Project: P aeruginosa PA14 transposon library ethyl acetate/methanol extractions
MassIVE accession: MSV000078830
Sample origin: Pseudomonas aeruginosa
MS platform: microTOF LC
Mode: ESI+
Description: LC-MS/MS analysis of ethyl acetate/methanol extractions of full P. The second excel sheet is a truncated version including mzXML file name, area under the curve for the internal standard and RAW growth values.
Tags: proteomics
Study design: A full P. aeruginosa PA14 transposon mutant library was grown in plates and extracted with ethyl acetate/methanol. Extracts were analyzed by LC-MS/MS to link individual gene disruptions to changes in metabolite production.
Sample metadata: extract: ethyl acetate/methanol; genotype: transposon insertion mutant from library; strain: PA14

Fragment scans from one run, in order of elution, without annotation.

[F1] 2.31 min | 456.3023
70.0689 90
72.0851 50
115.0885 100
169.1370 293
197.1313 466
198.1285 369
226.1237 999
227.1234 84
242.1529 456
243.1401 431
244.1339 115
260.1639 327
307.1804 89
325.1826 79
340.1915 329
357.2152 979
358.2216 138
360.2113 50

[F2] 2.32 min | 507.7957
153.1097 190
155.0951 263
181.1049 215
191.0833 453
208.1091 182
213.1292 176
217.1235 999
266.1275 526
295.1577 215
314.1761 786
315.1725 327
328.1594 232
345.1707 319
346.1529 174
363.1777 548
446.2167 207
473.2272 249
474.2195 263

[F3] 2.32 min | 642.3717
70.0689 71
84.0483 63
115.0902 141
143.1206 67
195.0775 52
198.1265 202
226.1218 999
227.1263 83
241.0870 83
258.1176 63
327.1682 57
355.1654 422
357.1756 164
373.1706 54
375.1893 91
455.2228 118
472.2442 661
473.2416 121

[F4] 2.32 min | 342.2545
70.0671 93
84.0834 32
86.0998 129
120.0776 45
131.0098 39
132.1065 33
165.0386 40
176.0929 32
183.1509 130
186.1899 41
189.0739 39
194.1005 38
200.1234 37
202.1122 36
210.0827 36
229.1576 999
230.1526 42
240.1356 37

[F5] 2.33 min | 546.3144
116.0742 142
136.0776 165
170.0707 111
183.1580 122
214.1210 108
215.1319 196
226.1195 151
233.1317 999
234.1352 142
236.1026 117
245.1341 134
261.1240 399
273.1164 120
274.1163 111
279.1444 105
357.2117 157
376.1896 199
388.1916 114

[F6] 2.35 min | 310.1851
70.0686 325
84.0837 282
104.0567 244
120.0861 275
129.1080 72
130.0900 274
131.0902 66
147.1162 472
181.1051 69
182.0986 59
209.1288 106
217.1378 426
218.1366 69
226.1648 117
227.1382 80
244.1682 999
245.1640 212
300.1760 257

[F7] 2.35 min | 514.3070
147.0811 85
174.0940 146
187.0756 83
200.1326 94
212.1186 83
213.1148 99
214.1306 83
217.1333 180
229.1581 999
230.1532 116
245.1402 116
248.0934 144
252.1360 94
269.1662 104
291.1415 83
318.1608 92
363.1687 83
369.2258 90

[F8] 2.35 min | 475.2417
70.0698 53
86.1002 26
104.0549 33
126.0619 29
153.0676 25
154.0534 24
159.0634 27
171.0805 256
172.0813 24
183.1524 50
186.0422 20
219.0824 181
220.0833 21
221.0768 22
229.1581 999
230.1614 67

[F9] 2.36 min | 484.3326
70.0704 300
86.0993 118
127.0892 133
155.0869 468
166.0722 101
181.1044 113
185.1687 153
213.0569 104
213.1563 133
215.1436 999
216.1388 254
217.1259 121
226.1580 167
237.1304 118
254.1580 141
270.1862 144
272.1616 580
439.2101 107

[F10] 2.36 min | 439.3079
86.0959 140
87.1027 107
98.0641 87
110.0761 222
156.1138 133
176.1095 103
183.1532 702
186.0770 107
195.1184 117
211.1469 800
212.1548 96
213.1243 220
224.1706 85
229.1579 937
230.1594 137
245.0861 87
326.2111 999
327.2148 89

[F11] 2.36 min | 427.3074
70.0677 73
86.0977 33
120.0847 36
139.1285 35
162.1005 29
169.1365 76
177.1351 23
183.1522 102
185.1698 139
186.1709 41
197.1347 64
211.1501 124
213.1615 60
215.1431 999
216.1463 97
217.1441 25
229.1590 39
328.2223 39

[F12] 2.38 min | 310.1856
70.0676 307
84.0817 261
104.0560 305
115.0873 62
120.0848 317
129.1038 160
130.0883 175
147.1154 398
148.1231 47
153.1040 49
217.1370 444
218.1334 71
226.1572 125
227.1271 48
244.1700 999
245.1641 143
300.1786 235
301.1804 100

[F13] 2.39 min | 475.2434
70.0690 61
104.0596 30
126.0538 23
153.0683 24
171.0783 212
183.1500 30
219.0829 185
229.1582 999
230.1586 85
247.0838 20

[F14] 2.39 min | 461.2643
70.0698 75
101.0723 51
104.0571 42
120.0858 43
157.0994 241
160.0808 33
169.1368 57
183.1539 38
197.1273 42
205.1070 171
206.1108 40
229.1573 999
230.1600 122
233.1010 34
263.1422 213
264.1459 32
360.1994 86
361.2034 28

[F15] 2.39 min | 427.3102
70.0683 143
86.1000 74
116.0737 65
169.1384 193
183.1493 175
184.1624 34
185.1664 169
186.1707 42
197.1317 159
198.1397 44
199.1469 26
211.1506 237
212.1485 66
215.1431 999
216.1417 60
217.1442 26
229.1407 27
326.3764 26

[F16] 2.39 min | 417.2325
70.0688 118
97.0817 50
116.0732 236
120.0826 199
121.0784 50
127.0907 672
155.0840 999
207.1329 45
217.1382 135
226.1476 81
227.1289 47
233.1015 47
272.1545 97
274.1550 69
274.7582 52
275.1466 46
333.9981 46
380.0827 50

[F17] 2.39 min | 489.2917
84.0482 66
116.0738 212
126.0595 83
136.0771 578
183.1510 668
201.1220 81
211.1488 545
229.1548 201
233.1310 999
234.1387 98
245.1373 136
261.1262 674
262.1266 155
263.1460 212
279.1343 474
280.1414 139
374.2057 111
376.1906 141

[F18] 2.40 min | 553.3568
86.1000 41
167.0845 57
183.1526 134
184.1118 94
195.0774 70
211.1465 214
212.1075 336
213.1090 50
229.1579 999
230.1567 134
239.1388 55
308.1618 108
309.1504 152
325.1903 207
326.1849 81
343.1999 110
423.2346 49
440.2498 195

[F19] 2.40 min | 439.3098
70.0682 165
98.0597 75
126.0595 128
167.1275 128
183.1531 915
184.1542 73
195.1229 66
211.1456 648
212.1451 108
221.1263 64
227.1193 64
229.1583 999
230.1587 103
244.1725 119
255.1710 67
326.2107 610
327.2160 197
362.1184 67

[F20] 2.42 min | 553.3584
70.0699 55
183.1522 128
184.1119 89
195.0768 68
211.1475 217
212.1068 376
229.1586 999
230.1614 86
239.1422 50
267.1412 66
308.1653 56
309.1540 164
310.1517 52
325.1909 229
326.1847 76
343.2014 94
440.2527 187
441.2522 55

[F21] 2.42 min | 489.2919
70.0687 169
98.0604 72
116.0713 130
136.0793 325
183.1508 681
184.1530 66
201.1262 100
211.1481 725
212.1504 76
229.1570 174
233.1314 999
234.1315 101
245.1301 181
261.1263 608
263.1414 239
279.1382 272
374.2112 130
376.1863 157

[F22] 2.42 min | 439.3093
70.0634 41
84.0832 40
86.0986 96
98.0639 58
121.0853 40
126.0578 62
183.1525 390
184.1571 86
196.1245 49
211.1476 509
212.1537 82
229.1567 999
230.1564 116
246.1449 43
321.2600 41
326.2102 611
327.2141 288
341.8016 45

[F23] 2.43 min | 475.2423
70.0687 61
86.0999 141
126.0594 80
153.0649 54
156.0815 85
159.0902 58
171.0826 202
183.1508 60
217.1269 56
219.0837 210
229.1562 999
230.1626 132
244.1623 74
245.1375 60
254.1839 60
263.1407 60
348.1596 54
390.1776 54

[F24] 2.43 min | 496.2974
70.0740 108
86.0981 111
102.0551 197
183.0822 200
183.1509 748
195.1138 102
199.1862 108
211.1514 165
217.1098 126
238.1185 257
244.1623 176
266.1162 981
268.1246 114
286.1802 132
328.2328 105
349.6718 117
351.2051 999
352.2035 138

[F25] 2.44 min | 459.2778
70.0687 65
134.0696 51
156.0815 55
157.0998 67
169.1329 215
197.1317 188
199.1322 48
201.1342 54
202.1338 50
229.1554 253
233.1532 52
235.1040 52
243.1297 98
245.1263 65
263.1414 999
264.1523 91
360.1926 748
361.1902 94

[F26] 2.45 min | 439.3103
70.0673 112
86.0989 92
98.0630 58
126.0599 26
183.1526 311
195.1183 23
211.1488 335
212.1509 21
229.1576 999
230.1612 87
326.2099 795
327.2128 119

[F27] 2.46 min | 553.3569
86.1000 52
167.0859 94
183.1520 163
193.1315 49
195.0770 168
211.1499 123
212.1047 398
229.1587 999
230.1579 70
267.1356 72
308.1618 68
309.1479 170
325.1849 180
326.1889 117
343.1980 95
423.2365 71
440.2573 147
441.2588 82

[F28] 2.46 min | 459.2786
70.0677 137
127.0850 55
166.0909 51
169.1380 182
170.1371 62
185.1647 49
197.1325 147
198.1403 76
205.1076 65
217.1380 58
229.1556 139
235.1043 73
251.1344 49
263.1425 999
264.1558 98
348.1968 54
360.1957 660
361.1943 177

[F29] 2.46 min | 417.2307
70.0688 110
120.0841 178
127.0903 512
130.1283 77
138.0551 57
155.0856 999
169.1418 62
188.0732 50
232.9589 50
244.1735 77
245.1338 62
251.1445 56
274.1536 60
283.1155 53
302.1415 53
342.1204 60
389.2343 51
394.2052 65

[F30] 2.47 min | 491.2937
70.0674 83
116.0741 45
136.0784 407
137.0832 37
183.1513 66
201.1254 35
211.1431 72
217.1349 37
229.1575 999
230.1572 108
233.1358 60
235.1449 165
236.1460 28
245.1360 48
261.1237 66
263.1432 123
328.2175 34
489.2718 30

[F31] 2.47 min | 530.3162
70.0688 103
120.0786 84
127.0910 271
155.0847 320
188.1033 105
201.1164 87
217.1336 110
218.1317 96
229.1562 999
230.1612 222
245.1364 124
257.0930 87
268.1627 101
284.1093 108
286.1772 133
387.0145 110
390.6694 91
442.2238 87

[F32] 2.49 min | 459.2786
70.0677 140
72.0839 76
98.0613 72
121.0855 51
166.0883 98
169.1365 464
170.1344 54
197.1330 138
205.1003 47
212.0879 51
229.1575 124
246.1289 48
253.1487 59
263.1405 999
264.1526 62
269.2180 55
360.1958 732
361.1964 98

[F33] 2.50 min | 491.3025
136.0797 181
183.1446 67
190.1320 61
199.1145 90
211.1463 86
217.1327 132
227.1002 153
227.1866 62
229.1570 999
230.1546 151
233.1666 67
235.1462 209
241.0945 59
245.1398 70
255.1733 107
263.1430 62
326.2111 65
344.1820 193

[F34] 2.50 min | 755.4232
86.0998 44
167.0862 64
184.1127 124
203.0726 45
212.1066 563
213.1085 64
229.1578 999
230.1613 115
309.1503 49
316.1543 92
325.1911 51
343.1988 58
413.2086 72
423.2285 61
440.2538 717
441.2604 128
510.2242 73
527.2521 59

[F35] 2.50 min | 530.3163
127.0913 232
155.0845 312
167.0838 62
173.0523 51
211.1556 51
217.1291 144
229.1568 999
230.1590 168
231.1644 87
245.1338 367
256.1455 59
286.1791 83
360.1952 119
383.2184 121
386.2344 54
391.2113 52
416.2099 57
466.1454 75

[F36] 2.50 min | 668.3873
70.0705 51
167.0868 112
184.1131 69
195.0784 77
201.1273 80
212.1062 543
213.1090 52
229.1571 999
230.1585 163
264.1403 66
309.1555 109
326.1884 80
343.2043 62
377.2149 55
405.2151 45
423.2188 110
440.2519 407
441.2522 86

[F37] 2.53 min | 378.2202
70.0676 814
86.0980 375
112.0738 145
125.0810 138
157.0613 420
167.0846 999
175.0730 328
184.1076 249
195.0818 297
201.1293 140
203.0712 282
212.1072 349
229.1583 871
239.1456 173
244.1690 138
264.1369 138
309.1508 380
316.1509 154

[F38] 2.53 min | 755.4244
86.0993 72
167.0851 74
184.1126 87
195.0795 62
203.0697 47
212.1059 476
213.1124 53
229.1585 999
230.1617 117
309.1492 66
316.1552 107
326.1826 37
343.2036 76
397.1344 34
413.2033 61
440.2527 605
441.2590 122
527.2557 39

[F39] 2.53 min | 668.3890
178.0607 67
183.1568 91
184.1073 98
195.0805 186
201.1255 136
212.1048 640
213.1157 143
223.1025 67
229.1556 999
230.1561 377
233.1633 100
236.1416 67
247.1099 84
248.1733 69
281.1241 74
309.1587 74
340.6599 78
440.2524 581

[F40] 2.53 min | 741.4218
120.0838 153
155.0837 312
183.1499 287
217.1420 175
218.1369 157
229.1544 163
230.1195 999
231.1237 196
245.1283 262
252.1350 305
285.1964 157
302.1545 229
337.2305 549
365.2194 481
484.2923 545
485.3095 153
512.2900 386
594.3316 295

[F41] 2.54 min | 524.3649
70.0704 34
72.0839 74
86.1001 43
116.0716 124
169.1377 735
170.1391 98
183.1608 45
185.1671 270
197.1320 999
198.1334 73
211.1457 43
213.1631 325
214.1722 58
215.1447 134
229.1656 45
310.2183 268
312.1955 181
326.2042 136

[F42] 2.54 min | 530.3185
70.0688 144
120.0869 160
127.0934 123
155.0836 388
169.0968 92
183.1564 98
217.1365 394
229.1590 999
230.1589 144
244.1358 117
245.1241 166
263.1363 174
284.1448 137
286.1779 146
300.0731 94
302.1575 166
383.2306 263
393.2187 100

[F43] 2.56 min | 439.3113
70.0696 109
86.0996 241
87.1032 24
98.0639 39
116.0744 113
126.0562 28
155.1531 23
165.1450 29
183.1524 997
184.1552 84
195.1171 46
211.1473 999
212.1497 119
229.1576 505
230.1647 22
324.2325 44
326.2119 335
327.2137 50

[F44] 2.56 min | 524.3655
86.0980 72
116.0722 149
120.0866 69
169.1368 712
170.1379 138
183.1534 78
185.1691 195
186.1729 74
197.1320 999
198.1324 180
211.1470 72
213.1640 253
215.1436 114
229.1549 114
296.2029 70
310.2166 295
312.1985 168
326.2048 130

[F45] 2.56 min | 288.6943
84.0834 78
93.0485 70
95.0638 104
107.0673 70
110.0748 999
111.0775 104
116.0811 250
145.0495 94
178.1381 351
186.0942 94
187.0868 81
202.0850 78
206.1246 135
223.1557 611
227.1100 73
251.1514 187
253.1590 78
263.1550 86

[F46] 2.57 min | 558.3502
137.0907 34
167.1221 49
171.1560 74
183.1226 51
185.0945 52
185.1659 53
199.1500 62
209.0952 35
215.1296 46
229.1557 84
230.1689 44
263.1429 898
264.1403 117
265.1479 34
326.2166 73
328.2180 47
360.1944 999
361.1974 149

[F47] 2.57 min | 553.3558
86.0966 55
155.1218 73
200.1464 131
201.1214 80
209.0767 62
211.1475 122
212.1420 58
228.1294 63
229.1592 999
230.1571 77
244.1393 45
263.1407 53
326.2092 930
327.2141 136
360.1837 78
399.1443 51
412.0590 46
439.1947 52

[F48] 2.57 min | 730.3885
130.0921 39
147.1175 61
155.1117 25
167.0824 34
209.1320 47
215.0884 30
217.1392 217
226.1562 106
243.0860 26
244.1717 999
245.1667 120
246.1775 28
257.0953 33
340.1346 153
391.2386 85
459.2090 42
487.2086 25
488.2875 113

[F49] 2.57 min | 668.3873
70.0688 107
161.0988 110
195.1142 210
201.1165 126
212.1085 618
216.1030 103
227.1055 126
229.1562 999
326.1862 284
392.1704 120
393.2316 116
397.1981 103
430.2285 116
439.3066 152
440.2639 291
441.2426 191
468.2538 110
479.5355 113

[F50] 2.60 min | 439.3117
70.0694 134
86.0992 115
98.0635 20
116.0758 115
126.0576 24
183.1533 660
184.1552 82
211.1487 999
212.1488 116
229.1577 251
324.2316 77
326.2133 130
327.2147 39

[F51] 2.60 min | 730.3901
70.0679 106
84.0842 31
129.1042 89
147.1155 122
167.0846 62
215.0906 39
217.1367 394
218.1411 47
226.1583 185
243.0795 46
244.1695 999
245.1645 100
257.0988 32
340.1372 174
391.2403 48
459.2135 37
488.2892 119
489.2957 51

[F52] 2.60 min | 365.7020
70.0680 167
84.0483 295
104.0547 162
117.0790 102
122.0695 131
129.1028 133
130.0917 105
147.1155 102
167.0825 860
168.0790 139
182.0897 105
188.0820 133
217.1383 482
223.0740 119
226.1731 111
227.1534 111
244.1707 999
245.1349 162

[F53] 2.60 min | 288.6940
83.0636 116
84.0775 76
95.0643 112
110.0735 999
111.0792 100
116.0722 339
121.0457 60
151.1283 103
178.1358 749
179.1394 148
185.1214 63
191.1454 69
193.1424 141
202.0849 63
223.1590 642
224.1580 78
251.1537 181
257.1487 63

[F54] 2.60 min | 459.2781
100.0369 50
112.1184 40
169.0373 47
169.1370 132
195.1176 41
197.1248 93
215.1482 41
247.1200 47
251.1320 57
263.1414 999
264.1433 101
313.1206 46
333.6838 40
342.2030 58
360.1982 523
361.1939 105
364.2293 48
424.1808 43

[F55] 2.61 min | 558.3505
70.0681 78
120.0845 37
169.1308 39
171.1514 54
195.1182 44
199.1447 38
213.1007 30
217.1383 41
229.1644 55
247.1200 36
263.1425 973
264.1458 168
326.2098 37
345.1894 26
360.1944 999
361.1938 241
380.1699 27
390.8333 30

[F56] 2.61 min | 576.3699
110.0755 280
178.1354 303
183.1544 460
206.1349 91
211.1460 999
212.1526 89
223.1582 749
229.1501 350
230.1200 119
251.1570 798
255.1711 117
263.1445 133
271.1220 124
326.2133 469
327.2145 198
433.2990 96
461.2856 210
558.2236 93

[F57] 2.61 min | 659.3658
102.0552 64
120.0844 67
141.1074 155
169.1014 421
183.1197 80
199.1114 188
217.1354 78
227.1070 716
229.1309 284
245.1273 75
261.1252 71
298.1587 132
316.1736 118
326.1755 86
344.1859 999
345.1880 161
374.1856 72
491.2531 113

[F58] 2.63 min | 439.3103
70.0671 68
86.1004 109
98.0652 36
116.0741 153
126.0610 22
155.1512 35
167.1500 20
183.1521 767
184.1547 47
211.1478 999
212.1507 56
229.1574 418
230.1631 33
255.1665 26
324.2337 21
326.2086 138
327.2166 29

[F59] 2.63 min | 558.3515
70.0672 55
167.1201 26
171.1525 71
195.1186 40
197.1313 24
199.1461 40
263.1429 999
264.1463 121
360.1971 838
361.1979 242
362.2038 29

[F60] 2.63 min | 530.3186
98.0639 44
120.0832 151
126.0595 45
127.0904 140
155.0861 350
156.0837 43
183.1503 68
217.1390 135
229.1583 999
245.1353 100
269.1552 49
284.1478 73
286.1784 223
287.1857 47
302.1507 49
383.2314 249
384.2296 54
393.2119 62

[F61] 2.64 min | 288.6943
70.0684 212
86.0991 202
93.0484 59
95.0627 229
110.0742 999
111.0757 68
116.0719 196
121.0433 65
161.1068 66
178.1369 728
181.1115 75
183.1467 105
193.1334 63
206.1328 92
223.1571 709
224.1614 137
251.1530 201
252.1496 82

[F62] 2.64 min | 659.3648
70.0674 44
120.0856 66
141.1054 83
169.1001 252
199.1107 139
217.1372 78
227.1070 268
228.1070 56
229.1196 94
245.1270 74
247.1304 92
298.1642 55
316.1689 78
344.1850 999
345.1887 164
413.2170 48
491.2490 173
588.2939 51

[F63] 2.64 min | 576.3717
110.0737 137
116.0764 72
178.1383 235
183.1515 688
184.1512 115
206.1283 68
211.1472 952
212.1458 118
215.1481 71
223.1572 951
224.1659 72
229.1587 250
251.1530 999
252.1573 114
326.2097 326
327.2126 85
439.2889 69
461.2917 106

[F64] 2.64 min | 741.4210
155.0842 268
183.1518 258
217.1364 130
230.1171 999
240.1706 126
245.1310 295
252.1428 131
284.1411 119
337.2251 467
365.2225 389
366.2203 148
399.2089 119
440.2523 170
484.2957 506
485.2996 128
512.2889 807
513.2960 181
594.3259 178

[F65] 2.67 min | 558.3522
70.0695 37
166.0882 28
171.1522 59
195.1171 40
199.1478 35
263.1426 860
264.1467 86
360.1948 999
361.1969 174
362.1968 25

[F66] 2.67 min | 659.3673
120.0832 70
141.1044 132
169.1004 290
199.1095 150
217.1353 67
227.1066 310
228.1076 33
229.1196 122
245.1327 52
247.1304 47
298.1583 58
316.1666 77
326.1776 34
344.1852 999
345.1867 150
413.2240 33
491.2525 126
588.3054 32

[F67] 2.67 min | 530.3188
70.0700 39
120.0849 61
127.0914 176
155.0858 301
156.0895 43
183.1490 35
217.1398 105
229.1601 999
230.1588 162
245.1308 86
257.1297 35
263.7650 30
268.1729 32
274.1600 34
284.1407 56
286.1763 61
302.1559 88
383.2359 132

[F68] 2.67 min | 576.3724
110.0766 337
114.0910 55
116.0748 60
138.0689 72
178.1376 176
183.1518 468
206.1343 127
211.1470 693
212.1508 112
223.1578 922
224.1632 61
229.1544 144
251.1527 999
252.1577 89
326.2074 296
327.2098 69
439.2962 118
461.2906 111

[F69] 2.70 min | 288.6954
70.0686 282
86.0940 34
93.0490 54
95.0626 83
110.0744 999
111.0807 71
116.0731 235
161.1090 32
178.1351 748
179.1375 91
206.1366 55
223.1566 675
224.1628 77
233.1384 45
234.1316 41
249.1579 30
251.1537 265
252.1573 29

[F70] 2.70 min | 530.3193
70.0691 51
120.0828 74
127.0899 117
155.0858 235
156.0876 49
183.1533 30
217.1342 98
218.1380 32
229.1586 999
230.1561 58
245.1286 70
268.1680 29
284.1428 71
286.1750 84
302.1544 95
383.2367 123
384.2263 30
394.2172 32

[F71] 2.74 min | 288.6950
70.0664 67
86.1005 41
93.0478 95
95.0626 51
110.0751 999
111.0795 56
116.0749 219
117.0720 28
138.0682 25
178.1366 667
179.1390 85
181.1095 29
206.1346 34
220.1440 27
223.1586 539
224.1621 69
234.1309 41
251.1538 119

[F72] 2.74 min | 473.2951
70.0681 185
120.0855 92
175.0791 25
177.1008 24
183.1521 44
217.1385 288
218.1371 42
229.1575 999
230.1615 117
234.1181 21
245.1324 80
247.1289 29
281.1988 22
309.0952 42
330.1299 22
345.6785 26
376.2419 35
428.4582 21

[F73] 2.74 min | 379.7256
72.0821 297
86.1000 139
120.0871 132
143.1226 150
169.1318 191
171.1180 172
183.1096 205
197.1387 79
199.1098 312
217.1357 999
218.1410 117
227.1073 132
229.1149 128
237.1024 88
245.1303 180
246.1288 99
268.1740 141
320.2101 92

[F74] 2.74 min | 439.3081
70.0669 99
72.0784 67
120.0845 68
126.0551 67
167.1662 90
183.1523 180
184.1547 90
211.1482 432
213.1215 130
217.1349 74
229.1570 999
230.1608 95
246.0788 67
326.2104 774
327.2149 72
328.2184 61
375.7208 59
416.7171 74
